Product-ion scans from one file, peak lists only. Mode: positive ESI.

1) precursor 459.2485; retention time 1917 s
{"mz": [45.0455, 119.0843, 269.0795, 120.0884, 424.9337, 385.1865, 281.1355, 100.1097, 271.0876, 123.0398, 213.0495, 181.0820, 130.1562, 396.0677, 441.7950, 133.0635], "intensity": [100, 28, 9, 9, 7, 7, 6, 5, 5, 4, 4, 4, 4, 4, 3, 3]}

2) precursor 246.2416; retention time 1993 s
{"mz": [246.2386, 124.0875, 67.0411, 187.0936, 42.0336, 83.0633, 228.2257, 142.0807, 190.0777, 67.0646, 187.1258], "intensity": [100, 32, 22, 19, 15, 15, 14, 9, 6, 2, 1]}

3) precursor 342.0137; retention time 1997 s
{"mz": [342.0155, 210.0452, 298.0214, 254.0361, 166.0541, 236.0220, 58.0657, 45.0447, 274.0550, 223.2093, 324.0030, 103.0734, 121.0984, 211.0432, 164.0402, 155.0009, 134.1006, 281.9896, 208.0061, 255.0368, 261.2035, 324.1653], "intensity": [100, 42, 18, 13, 8, 7, 7, 6, 6, 5, 4, 4, 4, 4, 4, 3, 3, 3, 3, 2, 2, 2]}

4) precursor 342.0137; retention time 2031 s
{"mz": [342.0133, 210.0446, 254.0330, 298.0271, 166.0551, 236.0242, 200.0215, 229.0752, 208.0337, 182.0151, 95.0466, 138.9721, 150.0234, 149.0917, 324.0010, 299.0212, 226.1807, 313.3220, 200.0544, 280.0114, 255.2216], "intensity": [100, 46, 40, 15, 13, 7, 6, 6, 5, 5, 5, 4, 4, 4, 4, 3, 3, 3, 2, 2, 1]}

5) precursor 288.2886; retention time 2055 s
{"mz": [288.2857, 106.0846, 45.0454, 45.0347, 57.0695, 255.1687, 121.1001, 179.1172, 107.0841, 70.0636, 272.1970, 73.0271, 164.0823, 88.0778, 270.2703, 106.1154, 227.2845, 230.1753], "intensity": [100, 40, 34, 29, 28, 26, 23, 21, 14, 9, 7, 5, 4, 3, 3, 2, 2, 1]}

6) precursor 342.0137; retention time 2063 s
{"mz": [342.0130, 210.0432, 254.0339, 298.0148, 165.0192, 103.0354, 166.0535, 255.0390, 289.2118, 299.0279, 45.0338, 111.0125, 194.0113, 156.1057, 238.0009, 238.7948, 310.3070, 165.0472, 133.0848, 92.9671, 323.9896], "intensity": [100, 37, 20, 16, 12, 10, 9, 9, 8, 8, 7, 7, 4, 4, 3, 2, 2, 2, 1, 1, 1]}

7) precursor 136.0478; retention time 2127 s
{"mz": [119.0354, 109.0751, 108.0792, 119.0612], "intensity": [100, 70, 65, 6]}

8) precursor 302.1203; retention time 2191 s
{"mz": [302.1173, 182.0787, 71.0850, 204.1025, 266.0926, 284.2948, 186.0914, 211.0768, 222.1079, 106.0888, 110.0696, 168.0645, 201.0610, 267.0356, 212.0902, 140.0659, 186.0428, 240.1238, 284.1117, 143.0274, 284.2289, 254.2811], "intensity": [100, 82, 75, 41, 32, 31, 29, 28, 25, 19, 19, 18, 18, 17, 16, 13, 12, 9, 8, 8, 6, 4]}

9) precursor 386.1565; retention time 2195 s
{"mz": [184.0728, 104.1070, 386.1548, 297.9997, 45.0574, 129.0538, 86.0951, 164.9179, 325.2072, 45.0439, 185.0784, 117.0722, 203.0881, 368.1331, 300.1161, 109.0657, 276.0107, 341.9886, 81.0672], "intensity": [100, 99, 19, 15, 13, 12, 12, 10, 9, 9, 7, 7, 7, 7, 5, 5, 4, 4, 4]}

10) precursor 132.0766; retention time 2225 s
{"mz": [44.0505, 62.9291, 90.0552, 43.0286, 56.0508, 115.0563, 83.0599], "intensity": [100, 21, 18, 17, 8, 4, 3]}

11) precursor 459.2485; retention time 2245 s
{"mz": [45.0451, 119.0860, 59.0618, 129.0639, 80.0209, 401.9477, 43.0188, 385.1609, 135.0763, 269.1281], "intensity": [100, 16, 16, 13, 5, 5, 5, 5, 4, 4]}

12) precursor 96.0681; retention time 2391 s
{"mz": [81.0448, 54.0346, 96.0687, 79.0379], "intensity": [100, 13, 5, 4]}

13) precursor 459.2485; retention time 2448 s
{"mz": [45.0449, 119.0860, 105.1061, 214.1416, 319.1836, 147.0648, 441.7956, 278.9091, 133.0832], "intensity": [100, 39, 17, 11, 10, 8, 6, 4, 4]}

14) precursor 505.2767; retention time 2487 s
{"mz": [505.2781, 45.0447, 448.2150, 212.1013, 359.1700, 129.0986, 131.0826, 59.0591, 331.1780, 377.1835, 430.2087, 313.1710, 420.9679, 351.2005, 185.0980, 83.0823, 310.1357, 240.2218, 488.2544, 489.2310, 109.0747, 314.1490], "intensity": [100, 21, 12, 11, 10, 10, 8, 7, 6, 6, 6, 5, 5, 4, 3, 3, 3, 3, 2, 2, 2, 2]}

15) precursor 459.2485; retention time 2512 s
{"mz": [45.0454, 100.1117, 316.1782, 185.0727, 119.0833, 135.0786, 213.1093, 175.0959, 153.8587, 86.0951, 152.0798, 255.1209, 173.0399, 415.1439, 441.2935, 186.0710, 60.0526, 359.1550], "intensity": [100, 12, 10, 9, 8, 7, 7, 6, 5, 4, 4, 4, 4, 4, 3, 3, 3, 3]}

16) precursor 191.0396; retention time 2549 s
{"mz": [62.9815, 43.0187, 133.0403, 191.0384, 117.0683, 101.9646, 176.0810, 63.0164], "intensity": [100, 99, 42, 36, 25, 17, 17, 6]}

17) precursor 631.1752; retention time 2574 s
{"mz": [147.0753, 485.1063, 339.0403, 362.1693, 486.1042, 169.0555, 442.5226, 191.0350, 73.0285, 84.0445, 543.2173], "intensity": [100, 98, 40, 8, 7, 6, 6, 5, 5, 5, 3]}

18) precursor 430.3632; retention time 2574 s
{"mz": [45.0458, 123.0789, 185.1521, 125.0575, 104.1035, 45.0335, 301.0817, 324.2449, 221.0907, 257.1811, 311.1536, 184.0660, 106.9884, 253.0828], "intensity": [100, 20, 15, 15, 13, 13, 12, 10, 7, 7, 4, 4, 3, 3]}

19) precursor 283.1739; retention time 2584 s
{"mz": [45.0347, 133.0848, 89.0612, 177.1094, 170.0931, 96.0550, 179.0926, 104.1095], "intensity": [100, 34, 33, 11, 11, 6, 5, 4]}

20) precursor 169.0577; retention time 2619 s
{"mz": [83.0581, 113.0589, 57.0692], "intensity": [100, 55, 45]}

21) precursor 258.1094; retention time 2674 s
{"mz": [104.1068, 124.9990, 60.0823, 86.0960, 104.0773, 258.1124, 184.0742, 166.0618, 105.1094], "intensity": [100, 23, 12, 9, 5, 5, 5, 3, 3]}

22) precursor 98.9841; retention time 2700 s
{"mz": [80.9740, 62.9630, 98.9847], "intensity": [100, 13, 13]}

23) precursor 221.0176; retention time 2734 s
{"mz": [221.0179, 55.0545, 176.1376, 155.0823, 177.1542, 107.0593, 121.0998], "intensity": [100, 84, 47, 32, 31, 17, 5]}

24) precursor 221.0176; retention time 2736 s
{"mz": [221.0165, 146.9798, 71.0827, 148.0955, 109.0671, 45.0338], "intensity": [100, 17, 9, 6, 5, 2]}

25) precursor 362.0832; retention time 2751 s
{"mz": [362.0804, 86.0962, 344.0755, 60.0797, 284.9955, 286.0009, 104.1054, 184.0726, 228.9661, 266.0929, 71.0716, 166.0589, 266.9882, 98.9853, 267.1002, 311.1752, 283.2639, 179.0142, 343.9688, 124.9949, 135.0112, 165.9279], "intensity": [100, 71, 52, 45, 39, 37, 32, 27, 25, 24, 23, 19, 19, 16, 16, 16, 15, 13, 12, 10, 10, 9]}

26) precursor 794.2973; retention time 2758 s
{"mz": [794.2977, 537.1937, 280.0908, 104.1068, 361.2064, 538.1963], "intensity": [100, 88, 27, 8, 6, 4]}

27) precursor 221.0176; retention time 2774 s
{"mz": [221.0179, 95.0853, 164.1013, 45.0333, 95.1285], "intensity": [100, 82, 46, 28, 4]}

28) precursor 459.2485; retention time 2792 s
{"mz": [45.0452, 119.0863, 363.3091, 339.0392, 214.1454, 329.1314, 329.1518, 255.1167, 46.0481, 58.0714, 415.2166, 397.2137, 189.8768, 361.0155, 315.2056], "intensity": [100, 46, 12, 11, 8, 7, 7, 6, 5, 4, 4, 4, 4, 4, 4]}

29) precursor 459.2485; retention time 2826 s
{"mz": [45.0458, 135.0791, 147.0639, 81.0321, 252.1238, 119.0821, 397.3022, 181.0831, 291.1154, 70.0645, 45.0747], "intensity": [100, 16, 12, 8, 7, 7, 7, 6, 5, 5, 3]}

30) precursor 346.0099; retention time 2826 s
{"mz": [112.0993, 199.0159, 158.9966, 140.0033, 214.0836, 212.0256, 258.0273, 186.0428, 113.0934, 187.0537, 113.1086, 45.0460, 154.0204, 168.0309, 127.9759, 169.0442, 302.0187, 241.9970, 298.3078, 186.0060, 202.0933, 172.0099], "intensity": [100, 28, 25, 24, 23, 22, 16, 14, 13, 12, 12, 11, 11, 11, 11, 10, 10, 8, 8, 8, 7, 7]}

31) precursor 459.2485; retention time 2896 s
{"mz": [45.0452, 119.0842, 284.9698, 100.1108, 137.0570, 248.2087, 195.0920, 368.9882, 415.2102, 301.9962, 223.0104, 415.1296], "intensity": [100, 26, 10, 9, 9, 8, 4, 4, 4, 3, 3, 3]}

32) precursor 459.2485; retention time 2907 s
{"mz": [45.0452, 119.0834, 122.0507, 387.2386, 182.0807, 184.0741, 239.0898, 123.0425, 212.1342, 284.0302, 441.7968], "intensity": [100, 29, 8, 7, 6, 5, 5, 4, 4, 4, 4]}

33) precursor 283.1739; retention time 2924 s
{"mz": [45.0345, 89.0585, 86.0982, 87.0392, 233.1267, 177.0887, 138.1216], "intensity": [100, 49, 17, 11, 10, 9, 4]}

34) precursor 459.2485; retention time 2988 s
{"mz": [45.0452, 119.0837, 120.0890, 192.1457, 121.1020, 80.0223, 83.0834, 345.9786, 105.1101, 122.0800], "intensity": [100, 16, 14, 9, 8, 7, 7, 7, 6, 4]}

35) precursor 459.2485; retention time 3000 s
{"mz": [45.0455, 119.0845, 59.0614, 133.0846, 74.0947, 107.0860, 415.2084, 185.1579, 200.0365, 361.0180, 136.0813, 45.0695, 135.0824, 281.1355], "intensity": [100, 18, 13, 11, 7, 7, 6, 5, 4, 4, 4, 4, 3, 3]}

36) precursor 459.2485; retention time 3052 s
{"mz": [45.0455, 119.0849, 121.0611, 459.2521, 413.1631, 214.1434, 405.4044, 89.0562, 135.0736, 397.2132, 441.7904, 281.1403, 107.0852, 313.0732, 133.0847], "intensity": [100, 35, 13, 11, 7, 7, 6, 6, 5, 5, 5, 5, 4, 4, 4]}

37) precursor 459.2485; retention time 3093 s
{"mz": [45.0451, 135.0815, 442.8001, 119.0827, 269.1332, 415.2047, 147.0626, 459.2448, 388.9066, 399.9597, 100.1121, 441.8039], "intensity": [100, 17, 11, 10, 9, 8, 7, 6, 5, 5, 5, 4]}

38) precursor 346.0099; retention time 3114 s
{"mz": [112.0993, 258.0303, 243.0075, 199.0161, 197.0321, 302.0140, 215.0461, 213.0303, 168.0342, 169.0381, 155.0249, 259.0360, 156.0888, 140.0009, 187.0518, 143.0268, 110.9758, 153.0084, 285.0104, 125.9885, 58.0641, 259.9562], "intensity": [100, 45, 37, 29, 23, 22, 19, 16, 15, 14, 14, 14, 14, 14, 13, 13, 11, 11, 11, 11, 10, 10]}

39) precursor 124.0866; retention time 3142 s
{"mz": [42.0342, 124.0853, 83.0603, 107.0591, 95.0722, 67.0408, 109.0584, 79.0551, 53.0386], "intensity": [100, 77, 29, 24, 5, 4, 4, 3, 3]}

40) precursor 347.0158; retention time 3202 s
{"mz": [113.1075, 303.0233, 197.0336, 187.0532, 347.0159, 138.9936, 169.0403, 170.0423, 259.0346, 244.0065, 188.0558, 141.1011, 215.0442, 285.0133, 200.0134, 45.0454, 83.9549, 258.0247, 141.0109, 301.0086, 257.0191, 330.1465], "intensity": [100, 60, 53, 52, 35, 31, 23, 20, 16, 15, 14, 13, 11, 11, 10, 9, 8, 8, 8, 7, 7, 7]}

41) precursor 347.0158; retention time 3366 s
{"mz": [303.0294, 347.0167, 45.0454, 200.0192, 187.0516, 113.1076, 215.0456, 143.0247, 185.0115, 88.0773, 145.0405, 197.0337, 112.0974, 195.0233, 141.0069, 169.0410, 285.0081, 244.0040, 241.0314, 243.0043, 131.0836, 155.0239], "intensity": [100, 78, 67, 62, 61, 53, 47, 29, 29, 28, 28, 25, 24, 23, 23, 23, 22, 21, 21, 19, 18, 17]}

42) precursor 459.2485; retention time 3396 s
{"mz": [45.0453, 361.0162, 119.0842, 135.0798, 362.0214, 199.1814, 142.1220, 279.8213, 59.0610, 274.0271, 441.8050, 45.0689, 331.1655, 368.7944], "intensity": [100, 25, 20, 15, 12, 9, 8, 7, 5, 5, 5, 3, 3, 3]}

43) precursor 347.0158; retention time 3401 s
{"mz": [259.0337, 187.0509, 303.0267, 113.1053, 241.0260, 197.0335, 213.0274, 285.0171, 169.0387, 224.9953, 45.0413, 108.0865, 347.0146, 195.0171, 155.0234, 135.0789, 157.0899, 200.0097, 82.0741, 215.1165, 298.3109, 159.9961], "intensity": [100, 96, 67, 66, 49, 30, 25, 16, 16, 16, 15, 15, 11, 9, 8, 8, 8, 8, 8, 8, 8, 7]}

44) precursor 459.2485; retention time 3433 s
{"mz": [45.0457, 119.0867, 135.0783, 361.0176, 263.1242, 362.0208, 373.2095, 245.1444], "intensity": [100, 32, 13, 12, 8, 7, 5, 5]}

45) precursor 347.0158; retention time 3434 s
{"mz": [187.0515, 259.0324, 303.0247, 215.0478, 197.0345, 113.1057, 243.0051, 185.0359, 115.9768, 171.0589, 169.0033, 130.9939, 136.0611, 169.0408, 242.0281, 153.9826, 119.0838, 229.9932, 181.0032, 111.9729, 143.0278, 171.0199], "intensity": [100, 54, 52, 32, 27, 26, 22, 22, 22, 19, 16, 16, 14, 14, 13, 12, 11, 10, 9, 9, 9, 8]}

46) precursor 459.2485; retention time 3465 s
{"mz": [45.0457, 361.0238, 59.0600, 281.1327, 441.7942, 183.0617, 227.1174, 400.9342, 242.1706, 119.0821, 331.1710], "intensity": [100, 12, 9, 6, 5, 5, 4, 3, 3, 3, 3]}

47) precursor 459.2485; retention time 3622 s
{"mz": [45.0454, 59.0614, 119.0853, 441.8051, 442.7997, 415.2614, 165.0890, 80.9464, 147.0631, 367.1753, 219.0858, 245.1436, 45.0741, 422.0569, 130.0636], "intensity": [100, 37, 18, 13, 13, 10, 7, 7, 7, 6, 5, 4, 4, 3, 3]}

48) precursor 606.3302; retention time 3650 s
{"mz": [606.3295, 251.1493, 549.7878, 234.1236, 166.0608, 550.2885, 252.1518, 437.2267, 223.1555, 110.0711, 550.7888, 175.1181, 86.0966, 540.7848, 559.3564, 438.2298, 207.1605, 488.3105, 296.1494, 566.2722, 567.2706], "intensity": [100, 59, 24, 20, 20, 14, 10, 10, 9, 8, 4, 4, 3, 3, 2, 2, 2, 2, 2, 2, 2]}

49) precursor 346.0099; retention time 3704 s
{"mz": [112.0989, 212.0238, 258.0302, 187.0523, 140.0014, 243.0050, 113.1087, 197.0399, 302.0188, 213.0311, 303.0250, 304.0755, 186.0034, 98.9768, 198.0056, 70.0648, 301.0379, 97.9695, 199.0167, 215.0458, 97.0607, 186.0457], "intensity": [100, 63, 53, 48, 46, 39, 35, 34, 32, 25, 25, 22, 21, 21, 20, 19, 18, 17, 16, 16, 14, 13]}

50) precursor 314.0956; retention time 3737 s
{"mz": [314.0942, 182.0390, 182.0580, 107.0830, 256.0880, 255.8652, 115.0860, 179.0404, 256.1044, 225.0795, 271.0244, 109.0374, 270.1006, 204.1008, 197.0534, 158.1156, 212.0952, 164.8672, 195.0778, 232.7527], "intensity": [100, 12, 12, 9, 7, 7, 6, 6, 6, 5, 5, 5, 4, 4, 4, 4, 3, 3, 1, 1]}

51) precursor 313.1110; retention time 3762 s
{"mz": [313.1108, 181.0536, 255.1035, 194.0864, 254.1343, 44.0506, 271.1634, 256.0898, 181.0799, 209.0993, 223.1200, 182.0413, 210.0843, 148.0824, 295.1004, 154.0609, 225.0030, 224.0980, 183.0330, 252.0962, 206.2143, 153.0488], "intensity": [100, 11, 10, 10, 10, 8, 8, 8, 6, 6, 5, 4, 4, 4, 4, 4, 4, 2, 2, 2, 2, 2]}

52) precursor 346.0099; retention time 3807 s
{"mz": [187.0527, 258.0283, 112.0988, 168.0320, 212.0247, 113.1049, 45.0333, 199.0111, 303.0273, 45.0453, 214.0642, 215.0471, 153.0076, 186.0112, 123.0793, 186.0437, 259.0346, 158.9963, 187.0067, 156.9772, 154.0188, 235.0044], "intensity": [100, 99, 92, 71, 64, 48, 43, 43, 41, 41, 41, 38, 36, 33, 29, 25, 22, 20, 20, 19, 18, 18]}

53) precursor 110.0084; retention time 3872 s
{"mz": [68.9825, 93.0452, 41.9887], "intensity": [100, 15, 15]}

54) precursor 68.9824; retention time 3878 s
{"mz": [42.0345], "intensity": [100]}

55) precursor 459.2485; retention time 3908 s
{"mz": [45.0455, 415.2138, 137.0583, 119.0835, 367.8025, 345.8812, 286.9743, 135.0768, 64.0253, 99.0439, 328.1534, 349.9480], "intensity": [100, 21, 18, 13, 8, 7, 7, 7, 6, 5, 4, 4]}

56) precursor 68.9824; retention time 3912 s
{"mz": [42.0333, 58.2328], "intensity": [100, 15]}

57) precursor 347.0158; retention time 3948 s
{"mz": [187.0502, 113.1060, 347.0170, 303.0291, 197.0320, 195.0157, 171.0572, 155.0222, 241.0241, 285.0189, 216.0473, 213.0305, 45.0446, 121.0639, 299.3106, 149.0795, 159.0749, 156.0332, 125.9608, 257.0140, 305.1107, 198.0406], "intensity": [100, 60, 60, 51, 38, 38, 34, 34, 32, 31, 29, 26, 26, 25, 22, 22, 21, 20, 20, 20, 19, 18]}

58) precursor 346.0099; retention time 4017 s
{"mz": [258.0285, 112.0997, 199.0146, 187.0518, 302.0169, 241.0259, 243.0052, 229.9998, 183.0981, 186.0430, 114.9716, 212.0264, 111.0817, 214.0642, 154.0141, 113.0589, 143.0014, 172.0292, 215.0481, 143.9946, 197.0379, 158.0113], "intensity": [100, 77, 42, 36, 28, 25, 22, 22, 21, 21, 20, 19, 18, 18, 18, 17, 15, 15, 15, 14, 13, 12]}

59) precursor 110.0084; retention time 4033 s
{"mz": [68.9818, 82.0125, 67.0548, 70.0634, 68.0566, 66.0192, 82.0631, 95.0481, 81.9543], "intensity": [100, 12, 11, 10, 9, 7, 6, 5, 5]}

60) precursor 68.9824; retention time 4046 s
{"mz": [42.0341, 41.0388, 68.9842, 41.3145, 42.0608], "intensity": [100, 40, 27, 9, 3]}

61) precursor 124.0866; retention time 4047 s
{"mz": [83.0602, 42.0342, 124.0850, 80.0489, 68.0498, 66.0331, 53.0388, 79.0552, 107.0572, 106.0663], "intensity": [100, 88, 53, 13, 12, 9, 8, 7, 7, 5]}

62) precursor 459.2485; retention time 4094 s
{"mz": [45.0448, 119.0842, 89.0587, 135.0802, 415.2110], "intensity": [100, 19, 16, 8, 4]}

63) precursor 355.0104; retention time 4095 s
{"mz": [355.0091, 143.0804, 160.0585, 294.9869, 70.0643, 247.0901, 265.0129, 309.0010, 98.1033, 187.0731, 207.0042, 232.0852, 110.0692, 102.0519, 190.1015, 295.0112, 319.2278, 285.1328, 293.0074, 141.0992, 250.9989, 337.0515], "intensity": [100, 43, 42, 38, 34, 33, 30, 27, 20, 20, 15, 14, 14, 13, 12, 12, 11, 11, 10, 10, 9, 8]}

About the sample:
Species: Homo sapiens
Instrument: 6545 Q-TOF LC/MS
Study: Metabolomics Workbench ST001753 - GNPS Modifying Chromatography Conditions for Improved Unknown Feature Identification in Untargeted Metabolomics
